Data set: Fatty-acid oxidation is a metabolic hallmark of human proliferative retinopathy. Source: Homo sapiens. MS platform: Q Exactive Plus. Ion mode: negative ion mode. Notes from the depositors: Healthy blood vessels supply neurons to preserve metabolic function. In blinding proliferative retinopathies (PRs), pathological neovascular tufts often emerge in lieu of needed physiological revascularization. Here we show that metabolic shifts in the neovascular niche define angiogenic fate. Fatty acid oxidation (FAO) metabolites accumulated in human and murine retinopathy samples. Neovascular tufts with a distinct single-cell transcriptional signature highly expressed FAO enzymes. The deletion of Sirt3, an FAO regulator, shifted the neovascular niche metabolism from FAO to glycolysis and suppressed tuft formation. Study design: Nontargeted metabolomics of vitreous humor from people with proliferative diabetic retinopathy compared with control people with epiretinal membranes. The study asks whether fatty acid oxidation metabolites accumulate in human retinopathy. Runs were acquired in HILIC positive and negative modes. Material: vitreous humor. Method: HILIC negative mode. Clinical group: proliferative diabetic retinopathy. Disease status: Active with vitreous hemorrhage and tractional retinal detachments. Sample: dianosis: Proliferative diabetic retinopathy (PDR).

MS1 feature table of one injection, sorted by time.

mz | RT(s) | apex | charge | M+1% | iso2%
108.996 | 379 | 1.3e6 | - | - | -
76.970 | 380 | 1.6e6 | - | - | -
142.020 | 380 | 1.2e6 | 1 | 2 | -
127.001 | 380 | 5.8e5 | - | - | -
119.017 | 380 | 4.8e5 | - | - | -
172.950 | 380 | 1.5e5 | - | - | -
172.950 | 382 | 1.4e5 | - | - | -
175.035 | 382 | 1.7e5 | - | - | -
115.004 | 382 | 1.3e5 | - | - | -
76.970 | 382 | 1.4e6 | - | - | -
129.019 | 383 | 4.3e5 | - | - | -
119.017 | 383 | 4.9e5 | - | - | -
351.094 | 384 | 1.4e5 | - | - | -
129.019 | 384 | 3.9e5 | - | - | -
463.307 | 384 | 1.5e5 | 1 | 35 | -
76.970 | 385 | 1.6e6 | - | - | -
105.019 | 385 | 8.4e5 | - | - | -
142.020 | 385 | 1.1e6 | - | - | -
116.929 | 385 | 4.7e5 | - | - | -
71.014 | 385 | 1.6e5 | - | - | -
175.036 | 385 | 1.8e5 | - | - | -
87.009 | 386 | 1.5e6 | - | - | -
175.051 | 386 | 2.0e5 | - | - | -
172.964 | 386 | 1.9e5 | - | - | -
141.011 | 386 | 1.8e5 | - | - | -
119.017 | 386 | 4.7e5 | - | - | -
129.019 | 387 | 5.4e5 | 1 | 5 | -
127.001 | 387 | 5.3e5 | - | - | -
87.009 | 388 | 1.4e6 | - | - | -
142.020 | 388 | 1.1e6 | 1 | 2 | -
71.014 | 388 | 1.7e5 | - | - | -
155.947 | 388 | 4.0e5 | - | - | -
175.036 | 388 | 1.7e5 | - | - | -
141.012 | 388 | 1.6e5 | - | - | -
105.019 | 388 | 9.3e5 | - | - | -
141.023 | 389 | 1.9e5 | - | - | -
172.966 | 389 | 1.6e5 | - | - | -
212.067 | 390 | 3.1e5 | - | - | -
172.952 | 390 | 1.6e5 | - | - | -
194.046 | 390 | 7.8e5 | - | - | -
127.001 | 390 | 5.2e5 | - | - | -
76.970 | 391 | 1.5e6 | - | - | -
115.004 | 391 | 1.5e5 | - | - | -
129.019 | 392 | 4.8e5 | - | - | -
141.012 | 392 | 1.6e5 | - | - | -
115.004 | 393 | 1.4e5 | - | - | -
87.009 | 393 | 1.0e6 | - | - | -
172.950 | 393 | 1.4e5 | - | - | -
76.970 | 394 | 1.5e6 | - | - | -
339.033 | 394 | 2.1e5 | 1 | 9 | -
116.929 | 394 | 4.9e5 | - | - | -
90.986 | 394 | 1.8e5 | - | - | -
296.038 | 394 | 1.6e5 | - | - | -
172.950 | 395 | 1.3e5 | - | - | -
212.067 | 395 | 3.3e5 | - | - | -
175.037 | 395 | 2.0e5 | - | - | -
115.004 | 395 | 1.5e5 | - | - | -
87.009 | 396 | 1.0e6 | - | - | -
175.036 | 396 | 1.7e5 | - | - | -
141.012 | 396 | 1.6e5 | - | - | -
172.950 | 396 | 1.4e5 | - | - | -
488.287 | 396 | 1.4e5 | - | - | -
76.970 | 396 | 1.5e6 | - | - | -
108.996 | 396 | 1.2e6 | - | - | -
140.012 | 396 | 1.5e5 | - | - | -
71.014 | 396 | 1.5e5 | - | - | -
87.009 | 398 | 8.9e5 | - | - | -
129.019 | 398 | 5.3e5 | - | - | -
467.302 | 398 | 2.2e5 | - | - | -
172.950 | 398 | 1.4e5 | - | - | -
142.020 | 398 | 9.8e5 | - | - | -
141.011 | 398 | 1.5e5 | - | - | -
105.019 | 399 | 7.8e5 | - | - | -
116.929 | 401 | 4.1e5 | - | - | -
115.004 | 401 | 2.0e5 | - | - | -
212.086 | 402 | 2.9e5 | - | - | -
71.014 | 402 | 1.4e5 | - | - | -
76.970 | 402 | 1.6e6 | - | - | -
105.019 | 402 | 8.0e5 | - | - | -
141.012 | 403 | 1.4e5 | - | - | -
212.065 | 403 | 3.2e5 | - | - | -
172.950 | 403 | 1.9e5 | - | - | -
108.996 | 404 | 1.1e6 | 1 | 1 | -
142.020 | 404 | 8.9e5 | - | - | -
175.036 | 404 | 1.6e5 | - | - | -
90.986 | 404 | 1.6e5 | - | - | -
451.307 | 404 | 1.4e5 | - | - | -
115.004 | 404 | 2.8e5 | - | - | -
519.333 | 404 | 1.3e5 | - | - | -
172.950 | 405 | 1.8e5 | - | - | -
141.012 | 405 | 1.4e5 | - | - | -
116.929 | 406 | 4.6e5 | - | - | -
115.004 | 406 | 2.4e5 | - | - | -
199.969 | 407 | 4.7e5 | - | - | -
76.970 | 408 | 1.5e6 | - | - | -
119.017 | 408 | 4.2e5 | - | - | -
129.019 | 408 | 4.3e5 | 1 | 9 | -
172.950 | 408 | 1.8e5 | - | - | -
175.036 | 408 | 1.8e5 | - | - | -
141.011 | 408 | 1.5e5 | - | - | -
212.066 | 408 | 2.9e5 | - | - | -
142.020 | 409 | 8.5e5 | - | - | -
155.947 | 409 | 4.6e5 | - | - | -
172.952 | 409 | 1.7e5 | - | - | -
105.019 | 410 | 7.8e5 | 1 | 3 | -
115.004 | 410 | 3.0e5 | - | - | -
76.970 | 412 | 1.6e6 | - | - | -
115.004 | 412 | 3.6e5 | - | - | -
142.999 | 413 | 2.3e5 | - | - | -
127.001 | 414 | 4.3e5 | - | - | -
144.067 | 414 | 1.5e5 | - | - | -
172.952 | 414 | 1.7e5 | - | - | -
115.004 | 414 | 4.3e5 | - | - | -
212.067 | 414 | 3.0e5 | - | - | -
175.037 | 414 | 1.7e5 | - | - | -
119.017 | 415 | 4.2e5 | - | - | -
142.021 | 415 | 7.4e5 | - | - | -
116.929 | 416 | 4.0e5 | - | - | -
71.014 | 416 | 2.1e5 | - | - | -
172.950 | 416 | 1.8e5 | - | - | -
141.011 | 416 | 1.4e5 | - | - | -
108.996 | 416 | 1.1e6 | - | - | -
115.004 | 416 | 5.5e5 | - | - | -
142.999 | 416 | 2.5e5 | - | - | -
202.072 | 417 | 1.4e5 | - | - | -
448.010 | 418 | 1.4e5 | - | - | -
212.065 | 418 | 3.0e5 | - | - | -
142.999 | 418 | 2.1e5 | - | - | -
172.951 | 418 | 2.0e5 | - | - | -
141.011 | 418 | 1.5e5 | - | - | -
581.371 | 418 | 1.4e5 | - | - | -
108.996 | 419 | 1.0e6 | - | - | -
115.004 | 419 | 6.9e5 | - | - | -
141.011 | 419 | 1.4e5 | - | - | -
105.019 | 420 | 7.3e5 | - | - | -
188.057 | 420 | 5.7e5 | 1 | 10 | -
117.019 | 420 | 2.6e5 | - | - | -
103.004 | 420 | 1.9e5 | - | - | -
217.108 | 420 | 1.4e5 | - | - | -
155.947 | 421 | 4.6e5 | - | - | -
205.072 | 421 | 4.3e5 | - | - | -
189.077 | 421 | 1.7e5 | - | - | -
105.019 | 422 | 7.6e5 | - | - | -
142.999 | 422 | 1.9e5 | - | - | -
187.061 | 423 | 2.2e5 | - | - | -
105.019 | 423 | 8.0e5 | 1 | 5 | -
130.051 | 423 | 2.8e5 | - | - | -
156.991 | 424 | 9.8e5 | 1 | 6 | -
99.006 | 424 | 6.2e5 | - | - | -
105.019 | 424 | 8.6e5 | 1 | 5 | -
108.996 | 424 | 9.9e5 | - | - | -
119.017 | 425 | 4.7e5 | - | - | -
142.999 | 425 | 1.7e5 | - | - | -
175.036 | 425 | 1.7e5 | - | - | -
105.019 | 425 | 9.7e5 | - | - | -
187.098 | 425 | 5.4e5 | 1 | 12 | -
130.051 | 425 | 5.0e5 | 1 | 6 | -
173.046 | 425 | 3.8e5 | 1 | 20 | 18
173.082 | 425 | 2.9e5 | 1 | 8 | -
313.042 | 425 | 2.1e5 | - | - | -
88.040 | 425 | 1.8e5 | - | - | -
243.160 | 425 | 1.6e5 | - | - | -
145.051 | 426 | 7.2e5 | - | - | -
159.066 | 426 | 4.6e5 | - | - | -
117.019 | 426 | 4.4e5 | - | - | -
114.020 | 426 | 1.7e5 | - | - | -
172.950 | 426 | 1.8e5 | - | - | -
175.061 | 426 | 2.6e5 | - | - | -
99.045 | 426 | 4.1e5 | - | - | -
175.037 | 427 | 1.6e5 | - | - | -
145.051 | 427 | 9.7e5 | - | - | -
191.020 | 427 | 4.0e5 | - | - | -
103.004 | 427 | 2.0e5 | - | - | -
108.996 | 428 | 1.0e6 | - | - | -
172.964 | 428 | 2.1e5 | - | - | -
254.020 | 428 | 1.4e5 | - | - | -
155.947 | 428 | 4.7e5 | - | - | -
119.017 | 428 | 4.4e5 | - | - | -
147.030 | 428 | 5.8e5 | - | - | -
212.086 | 428 | 3.0e5 | - | - | -
172.966 | 428 | 2.2e5 | - | - | -
117.019 | 429 | 7.0e5 | - | - | -
142.999 | 429 | 1.9e5 | - | - | -
115.004 | 429 | 1.1e6 | - | - | -
191.056 | 429 | 2.7e5 | - | - | -
108.996 | 430 | 1.0e6 | - | - | -
87.045 | 430 | 4.3e5 | - | - | -
157.051 | 430 | 2.2e5 | - | - | -
85.029 | 430 | 1.6e5 | - | - | -
172.951 | 430 | 2.0e5 | - | - | -
172.951 | 430 | 1.9e5 | - | - | -
129.019 | 430 | 4.7e5 | - | - | -
73.029 | 430 | 2.5e5 | - | - | -
105.019 | 431 | 7.9e5 | - | - | -
119.017 | 431 | 4.2e5 | - | - | -
152.986 | 431 | 1.7e5 | - | - | -
129.019 | 432 | 6.6e5 | 1 | 4 | -
118.023 | 432 | 4.6e5 | - | - | -
73.029 | 432 | 1.2e6 | - | - | -
108.996 | 432 | 1.1e6 | - | - | -
